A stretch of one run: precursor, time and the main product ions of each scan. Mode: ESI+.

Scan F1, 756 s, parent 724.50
strong (>30%): 721.2152 719.2347 703.2100 472.3046 159.0936 499.1128 120.0812 722.2191 705.2974 515.1036 488.2799 705.2189 129.1028
medium (5-30%): 720.2354 86.0970 712.3653 719.3909 704.2021 706.3126 526.2430 489.2879 70.0656

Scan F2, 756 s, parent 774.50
strong (>30%): 120.0813 762.9016 129.1041 159.0929 763.4009 86.0971 526.2382 70.0655 217.0852 130.0637 674.8775 766.4032 754.3809 764.4382 762.1855 755.3871 765.4313 759.9247 763.2473
medium (5-30%): 719.3927 763.9091 488.2838

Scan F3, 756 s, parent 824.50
strong (>30%): 805.5391 159.0926 120.0809 129.1027 86.0957 804.3670 763.4024 806.7579 762.8959
medium (5-30%): 70.0648 806.6656 217.0822 719.3915 822.1101 130.0619 807.7963 808.4341 804.5167 807.8696 684.3615 807.4405 784.4315

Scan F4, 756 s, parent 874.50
strong (>30%): 414.3026 854.4023 432.3123 855.5621
medium (5-30%): 856.7991 415.3076 853.0652 851.8287 854.7319 450.3216 129.1037 120.0817 858.1219 859.4415 159.0936 854.2390 851.5175 856.4356 853.2372 864.4857 855.7465 855.2008

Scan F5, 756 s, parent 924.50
strong (>30%): 488.2802 908.0305 900.6380 909.4786 921.6138 909.3840 901.6396 912.0318 910.7524 415.3034
medium (5-30%): 489.2817 472.3053 912.1695 909.2136 922.6169 908.7864 906.6641 414.3017 910.5134 908.1766 913.2352 913.5052

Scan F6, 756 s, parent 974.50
strong (>30%): 972.1011 970.6119 972.8986
medium (5-30%): 970.7837 970.4225 939.7194 971.3793 972.2427 971.7766 969.1040 968.9899 969.2999 504.2721 969.1885 972.7560 970.1510 971.4999 970.0129 961.9278 972.4767 936.9329 526.2302

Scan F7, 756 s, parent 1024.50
strong (>30%): 1006.7444 1008.2272 1005.2346 1009.5399 1005.4488 1011.0925 1009.7296 1007.4902 1003.5674
medium (5-30%): 1010.2068 1006.2402 1005.0896 1008.0380 1003.9117 1009.8463 1008.4009 1003.7712 1005.3420 1011.8802 1010.9421 1014.0679 1008.8209

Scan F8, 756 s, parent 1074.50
strong (>30%): 1042.3385 1046.9813 1045.4237 1042.5045 1043.8363 1045.6161 1052.3636 1043.9885 1049.8727 1047.1554 1055.5289 1053.0824 1050.6467

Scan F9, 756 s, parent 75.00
strong (>30%): 59.0492
medium (5-30%): 69.0437 53.0022 68.0484 61.0332 53.0400 70.0632
weak (<5%): 56.0478

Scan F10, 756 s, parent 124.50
strong (>30%): 118.0851 58.0650 59.0485 121.0290 73.0633
medium (5-30%): 91.0510 65.0375 79.0540 103.0508 61.0315 119.0866 84.9583 109.0745 70.0655 58.0374 59.0719 60.0458 81.0689 77.0380 109.0104 78.0352 122.1019

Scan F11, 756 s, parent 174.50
strong (>30%): 84.9596 91.0559 130.0685 139.0393 163.0764 121.0302 172.0884 121.0791 153.0544 128.0646 152.0505 149.0258 159.0623 168.1369 73.0649 133.0663 77.0381 117.0580 143.0809 135.1043 170.0998 162.1089

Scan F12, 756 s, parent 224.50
strong (>30%): 181.0858
medium (5-30%): 182.0893 163.0762 139.0395 153.0555
weak (<5%): 149.0228 205.1570 183.0926 135.0414

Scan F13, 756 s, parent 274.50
strong (>30%): 149.0228 181.0850
medium (5-30%): 219.1736 223.0950 150.0269 205.0830 121.0273
weak (<5%): 257.1598 239.1563 263.0846 137.1317 209.1141 195.1031 220.1803 251.1443 256.1141 182.0897 255.1128 119.0824 224.0947 217.1069 245.1281

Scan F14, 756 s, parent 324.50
strong (>30%): 315.1314 299.1340
medium (5-30%): 269.1264 316.2421 316.1316 301.1440 227.1190 321.2527 225.1060 198.0842 169.0963 314.1458 320.2917 243.1102 242.0998 291.2243 300.1303 129.0732 255.1122 313.1714 283.1040 293.1734

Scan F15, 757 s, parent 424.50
strong (>30%): 414.2990 415.3047 339.2701
medium (5-30%): 321.2591 201.1642 340.2741 215.1796 412.2854 175.1480 158.0811 416.3082 161.1325 229.1816 147.1164 322.2618 189.1637 159.1172 238.1436
weak (<5%): 149.1332 133.1020 252.1602 135.1173

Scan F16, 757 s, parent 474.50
strong (>30%): 414.3006 415.3051 472.3048 412.2852
medium (5-30%): 339.2696 432.3115 430.2974 466.3165 321.2591 450.3213 433.3171 416.3086 340.2714 337.2543 448.3052 201.1641 158.0815 215.1791 467.3216 451.3245 413.2832 431.2970

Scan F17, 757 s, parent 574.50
strong (>30%): 526.2278 557.2447 510.2676 571.3069 566.3192 560.1920 555.2653 569.2794 559.2960 554.2585 381.3142
medium (5-30%): 560.3513 568.2259 561.2151 555.0494 470.2693 527.2425 299.1274 357.2757 551.2767 565.3517 562.2022

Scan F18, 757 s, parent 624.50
strong (>30%): 381.3167 399.3268 417.3352 432.3126 450.3191 610.1873 382.3203 400.3252 355.0722 414.3038 593.3682 557.3550 611.1871 453.3614
medium (5-30%): 611.3772 575.3596 415.3168 433.3205 299.1395 526.2361 618.3829 418.3381

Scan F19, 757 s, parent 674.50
strong (>30%): 667.3431 414.3000 668.3451 664.3068 651.3630
medium (5-30%): 665.2940 529.2036 432.3093 669.3502 299.1374 415.3030 491.3094 450.3221 315.1029 629.2150 429.1643 526.2345 333.1196 511.1892 647.2386 670.3513 652.3594

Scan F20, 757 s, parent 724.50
strong (>30%): 719.2336 721.2121 703.1971 488.2759 472.3003 120.0795 159.0914 499.1072 129.1013 515.1055 705.2892 720.2333
medium (5-30%): 86.0945 712.3788 722.2253 526.2410 704.1898 719.3699 70.0636 130.0624 704.3763 701.2408

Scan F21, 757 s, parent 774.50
strong (>30%): 120.0804 159.0916 763.4001 129.1022 86.0960 762.8957 764.3914 526.2336 768.4334 70.0650 763.9061 683.8666 719.8832 765.3597 217.0854 130.0643
medium (5-30%): 704.3812 720.3961 684.3593 772.9296 764.9022 719.3745

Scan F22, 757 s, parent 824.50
strong (>30%): 120.0812 159.0927 86.0965 807.9440 129.1027 763.4061 806.7610 762.9007 804.4560 70.0653 805.7143 783.4256 805.5788 810.3542 814.4412 217.0851 809.1155 818.4230 807.7880 821.4492 805.4210 805.2781

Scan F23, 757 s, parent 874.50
strong (>30%): 414.3008 855.5881 856.8224 432.3115
medium (5-30%): 853.0215 854.1959 415.3059 853.1284 854.3264 855.0008 450.3208 857.9837 129.1026 159.0927 120.0810 854.4615 859.4606 853.8705 86.0965 859.2036 855.4287 855.6973

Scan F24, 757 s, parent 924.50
strong (>30%): 909.4210 488.2776 900.6396 910.7784 913.3684 908.1501 912.0497 901.6418
medium (5-30%): 921.6206 414.2999 472.2988 907.9595 415.3012 914.6451 909.1467 908.8318 922.6051 906.6254 489.2801 906.7606 912.2089 910.6282

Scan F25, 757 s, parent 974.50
strong (>30%): 969.1529 972.0708 970.5797 970.7379 972.2354 970.4132
medium (5-30%): 972.7482 972.9095 971.6832 526.2374 969.4116 971.3863 938.2726 939.6343 967.8224 972.5424 971.5681 939.8117 971.8344 941.0425 971.4667 966.3478

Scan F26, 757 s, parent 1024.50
strong (>30%): 1006.7529 1005.3546 1009.6482 1008.1491 1003.8506 1008.3383 1011.0875 1005.1804
medium (5-30%): 1014.0133 1007.5535 1012.5439 1008.8382 1003.6565 1013.4998 1009.0649 1006.1456 1010.6587 1008.4934 1005.9067 1010.9695 1003.4922 1007.9584

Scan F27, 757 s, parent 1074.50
strong (>30%): 1045.4935 1043.8955 1051.5437 1046.9708 1043.7971 1042.4314 1044.2419 1051.3622 1052.7332

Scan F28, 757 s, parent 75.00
strong (>30%): 59.0495
medium (5-30%): 69.0448 53.0389 61.0337 53.0032 55.0522
weak (<5%): 70.0666 60.0513 60.0842

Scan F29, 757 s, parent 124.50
strong (>30%): 59.0501 118.0873 58.0658 107.0745 121.0280
medium (5-30%): 72.0823 73.0634 108.0829 93.0593 65.0384 109.0816 69.0699 120.0799 91.0567 119.0867 115.0551 70.0668 60.0470 77.0373 84.9587 109.0108 105.0632

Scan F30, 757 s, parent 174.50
strong (>30%): 139.0399 149.0240 163.0755 159.0715 151.1057 152.0464 153.0508 135.0416 131.0391 133.0688 109.1028 141.0643 107.0603 105.0668 115.0495 170.0971 73.0646 127.0490 163.0450 123.0801 121.1011 135.1106

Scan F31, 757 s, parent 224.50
strong (>30%): 181.0840
medium (5-30%): 182.0875 163.0733 139.0387 153.0533 205.1592
weak (<5%): 121.0262 149.0209 152.0445 135.0418 195.1001

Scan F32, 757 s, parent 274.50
strong (>30%): 149.0207 181.0842
medium (5-30%): 219.1714 223.0944 150.0236 257.1527 121.0270 205.0844 137.1304 263.0956
weak (<5%): 225.1068 161.1311 209.1183 179.1419 133.0997 256.2668 220.1788 57.0680 241.1205 271.1860 161.0944 224.0983

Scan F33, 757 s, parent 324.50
strong (>30%): 315.1346 299.1388
medium (5-30%): 316.2505 297.1257 316.1340 283.1048 269.1330 320.2956 257.1726 300.1369 314.1425 243.1136 275.0916 305.2451 231.1133 314.2301 293.1675 319.2402 313.1647 293.2172 311.1763 183.1143

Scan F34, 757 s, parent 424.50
strong (>30%): 414.2976 415.3019 339.2668
medium (5-30%): 321.2566 201.1626 215.1775 340.2715 412.2831 158.0797 416.3058 175.1467 161.1303 147.1157 322.2600 238.1413 149.1303 189.1615 177.1267 76.0382 211.1469 337.2513 159.1153

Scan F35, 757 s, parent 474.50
strong (>30%): 414.2975 415.3021 472.3007 412.2829
medium (5-30%): 339.2667 432.3090 430.2932 321.2568 466.3129 450.3205 416.3059 433.3132 340.2696 337.2494 413.2842 451.3175 158.0797 431.2951 201.1627 322.2588 448.3026 467.3190

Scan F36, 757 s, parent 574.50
strong (>30%): 526.2351 510.2644 569.2870 557.2368 561.2440 566.3269 470.2693
medium (5-30%): 568.2305 545.2377 528.2429 527.2477 555.2984 552.2194 511.2632 381.3209 501.2581 564.3770 380.2536 562.4316 565.2200 396.0382 561.3204

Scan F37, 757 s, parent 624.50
strong (>30%): 399.3228 381.3157 610.1798 432.3092 417.3371 612.1830 414.2994 382.3173 355.0661 450.3228 575.3524
medium (5-30%): 453.3597 611.1831 611.3879 593.3707 400.3320 526.2322 418.3409 601.2657 415.3045 435.3437 433.3163

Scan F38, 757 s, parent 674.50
strong (>30%): 667.3481 414.2985 668.3435 664.3111 432.3066
medium (5-30%): 665.3093 415.2988 450.3222 529.2073 651.3596 299.1377 315.1204 629.2166 526.2278 511.1935 669.3539 665.2548 433.3102 647.2299 491.3094 429.1651 333.1129

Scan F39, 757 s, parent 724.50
strong (>30%): 721.2058 703.1925 488.2742 719.2326 499.1080 472.3013 120.0804 159.0907 489.2794 722.2144 704.2187 129.1022 86.0963 705.2971 720.2346
medium (5-30%): 705.2200 70.0657 473.3033 720.3923 684.3718 515.1048 706.2985

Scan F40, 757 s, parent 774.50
strong (>30%): 120.0788 159.0914 129.1004 526.2308 86.0944 70.0633 762.9026 763.4055 764.3983 760.9438 763.1830 683.8688
medium (5-30%): 751.4073 217.0798 719.3868 764.1520 741.3698 240.1363 488.2594 740.3872 130.0612 752.4036

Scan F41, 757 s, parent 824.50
strong (>30%): 120.0795 159.0908 129.1007 86.0965 805.6733 808.4094 762.8957 804.3330 806.7715 763.4053 70.0649 803.2310 807.8873 806.2662 804.4403 805.5021 809.7277 763.8976 803.9189 719.3920 809.4023 814.4379

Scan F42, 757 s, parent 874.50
strong (>30%): 855.5802 414.2999 853.1055 854.3841 854.2615 432.3098 857.9729 856.8120
medium (5-30%): 853.9411 853.2670 120.0789 159.0907 859.4536 450.3180 129.0999 856.9053 86.0949 858.1407 852.9636 763.4012 415.3032 855.7739

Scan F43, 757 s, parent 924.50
strong (>30%): 488.2776 908.1296 909.4099 910.7475 900.6417 907.9458 912.0158 913.3524 921.5967 909.2086 913.4825 901.6487 414.3020 912.1348 915.9431 489.2796
medium (5-30%): 415.3010 922.6202 910.1954 910.4911 906.6862 914.4511

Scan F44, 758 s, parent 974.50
strong (>30%): 972.0879 970.6728 969.1926
medium (5-30%): 970.4845 967.5627 972.2571 969.0472 970.3577 971.3767 972.8236 941.0375 939.6195 972.6807 970.8682 971.8558 969.9625 971.4971 970.1829 938.4493 967.7573 971.0666 942.3152

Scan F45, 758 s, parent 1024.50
strong (>30%): 1006.8311 1009.7488 1005.2369 1005.0094 1008.1752 1007.9884 1003.7133 1005.4694 1009.5997 1008.2859 1007.5867
medium (5-30%): 1012.6255 1003.9254 1011.1629 1009.3220 1007.7385 1005.3725 1006.6301 1008.7211 1008.3802 1012.4634 1007.4771

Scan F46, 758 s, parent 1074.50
strong (>30%): 1045.4200 1042.3661 1051.4528 1045.5857 1050.6094 1043.8890 1051.5474 1046.1743 1050.8947 1046.8539 1069.5751

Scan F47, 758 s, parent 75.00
strong (>30%): 59.0498
medium (5-30%): 53.0030 61.0383 51.0220 58.0641 50.0171 53.0401 65.0418 56.0464
weak (<5%): 70.0633 60.0449 58.0289 72.0789 67.9902

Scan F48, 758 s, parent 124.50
strong (>30%): 118.0866 59.0500 58.0660 65.0386 73.0632 121.0286 77.0390
medium (5-30%): 57.0633 92.0530 81.0663 93.0609 55.0558 72.0830 106.0629 120.0838 114.0935 70.0655 109.0082 108.0830 107.0647 66.0430 117.0667

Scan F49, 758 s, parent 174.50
strong (>30%): 139.0372 152.0566 149.0221 107.0852 153.0518 135.0434 133.0623 120.0773 135.0996 163.0760 115.0526 133.1007 132.0722 77.0353 121.0286 84.9577 163.0397 145.0611 159.0679 170.0975 59.0480 93.0644

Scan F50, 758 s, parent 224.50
strong (>30%): 181.0843
medium (5-30%): 182.0880 163.0746 139.0364 153.0527
weak (<5%): 149.0194 205.1592 152.0455 121.0270 135.0783 135.0402 95.0838 71.0476 220.1756

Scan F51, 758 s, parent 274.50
strong (>30%): 149.0221
medium (5-30%): 181.0846 219.1727 223.0964 205.0869 150.0246 263.0907 255.1127 257.1608 137.1329
weak (<5%): 270.2802 182.0886 217.1066 107.0849 195.0996 203.1435 121.0271 272.1928 224.0991 238.1094 133.1006 159.1112

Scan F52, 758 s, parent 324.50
strong (>30%): 315.1355
medium (5-30%): 299.1384 321.2641 316.2534 314.1553 269.1334 317.0123 231.1110 316.1408 317.1190 303.1690 275.2075 314.2812 155.1030 320.2983 197.9312 314.2342 313.2679 225.1081 313.1451 245.1483 255.1129

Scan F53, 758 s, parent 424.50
strong (>30%): 414.2994 415.3050 339.2683
medium (5-30%): 321.2581 201.1633 340.2714 215.1790 412.2839 158.0809 175.1475 416.3053 161.1314 322.2613 238.1429 147.1158 135.1160 189.1623 133.0994 337.2519 177.1268 159.1151 252.1582

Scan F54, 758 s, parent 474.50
strong (>30%): 414.2983 415.3022 472.3030
medium (5-30%): 432.3097 412.2850 339.2667 450.3205 466.3151 321.2561 430.2940 433.3125 416.3058 340.2726 337.2513 451.3216 201.1618 448.3025 413.2869 467.3172 158.0795 322.2593 431.2964

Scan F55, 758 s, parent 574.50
strong (>30%): 526.2291 510.2635 557.3377 557.2297 565.3160 558.3370 570.2491 561.2794 558.2686 299.1340 551.2358 357.2769 569.2991 561.2069 559.3141 559.4737 527.2344 555.0539 568.2167 563.3042 556.2798
medium (5-30%): 554.2715

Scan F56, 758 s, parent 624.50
strong (>30%): 381.3132 399.3267 610.1840 417.3340 432.3093 450.3196 400.3316 355.0667 415.3077 575.3568 382.3192 414.2968 611.1954
medium (5-30%): 611.3797 453.3544 593.3732 557.3486 526.2302 607.2895 418.3436 363.3037 618.3881

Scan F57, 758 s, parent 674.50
strong (>30%): 667.3434 668.3440 414.2971
medium (5-30%): 664.3069 529.2057 651.3582 665.2575 669.3470 315.1071 299.1348 511.1933 665.3251 491.3094 432.3061 429.1643 647.2244 629.2242 415.3009 666.3199 526.2256 547.2166 475.3365

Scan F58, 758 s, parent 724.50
strong (>30%): 721.2050 703.2009 488.2748 719.2347 499.1115 722.2115 159.0909 120.0798 472.3040 705.2908 129.1015 720.2394 86.0966 704.2045
medium (5-30%): 515.1031 70.0652 130.0592 526.2359 719.3868 500.1212 716.1106 717.3392

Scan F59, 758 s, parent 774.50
strong (>30%): 159.0904 120.0798 762.8964 86.0949 763.3942 129.1010 764.3857 763.9002 130.0607 70.0640 217.0800 526.2420 683.8651 765.3416 719.3769
medium (5-30%): 766.3917 764.1823 760.9771 768.4207 245.0753 684.3696 753.3611

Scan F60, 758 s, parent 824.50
strong (>30%): 806.7761 120.0806 159.0916 129.1019 86.0961 762.8929 804.4484 763.4047 804.6100 70.0649 683.8647 783.4040 811.7622 805.6956 804.9268 819.9547 796.4218 805.4417 809.4406 807.8659 217.0814 806.5576

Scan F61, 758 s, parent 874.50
strong (>30%): 414.2985 854.4020 854.2524 855.4739 853.1306 856.9613 432.3057
medium (5-30%): 857.9334 159.0903 120.0789 856.6677 856.7740 853.0113 858.0587 450.3192 762.9000 856.4244 129.1009 855.7162 855.6504 859.4492 863.9851

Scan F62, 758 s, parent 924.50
strong (>30%): 908.0437 488.2784 910.7178 900.6359 909.4435 912.0403 906.7255 914.5808 908.7492 910.5262 901.6442 913.2480 907.8804 909.5646 921.6129 913.4761 922.6102 910.8691 415.3031 910.2584 908.9400 913.3568

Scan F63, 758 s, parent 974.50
strong (>30%): 970.7903 972.1619 972.0330 970.6519 969.2491 972.9556 971.3311 971.5572 969.0936 972.7625 972.3745
medium (5-30%): 968.9974 970.0110 970.3920 939.6797 970.1560 969.3781 971.6857 526.2302 971.7874 967.4323 966.3809

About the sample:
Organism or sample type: Homo sapiens
Acquired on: TripleTOF 5600+
Study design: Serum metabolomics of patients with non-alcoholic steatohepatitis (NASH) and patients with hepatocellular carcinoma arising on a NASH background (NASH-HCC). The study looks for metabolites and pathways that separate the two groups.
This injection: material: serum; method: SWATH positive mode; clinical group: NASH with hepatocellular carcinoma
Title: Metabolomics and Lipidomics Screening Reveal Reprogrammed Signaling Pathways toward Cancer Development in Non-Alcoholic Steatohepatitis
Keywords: NASH, HCC, Cancer, Metabolomics
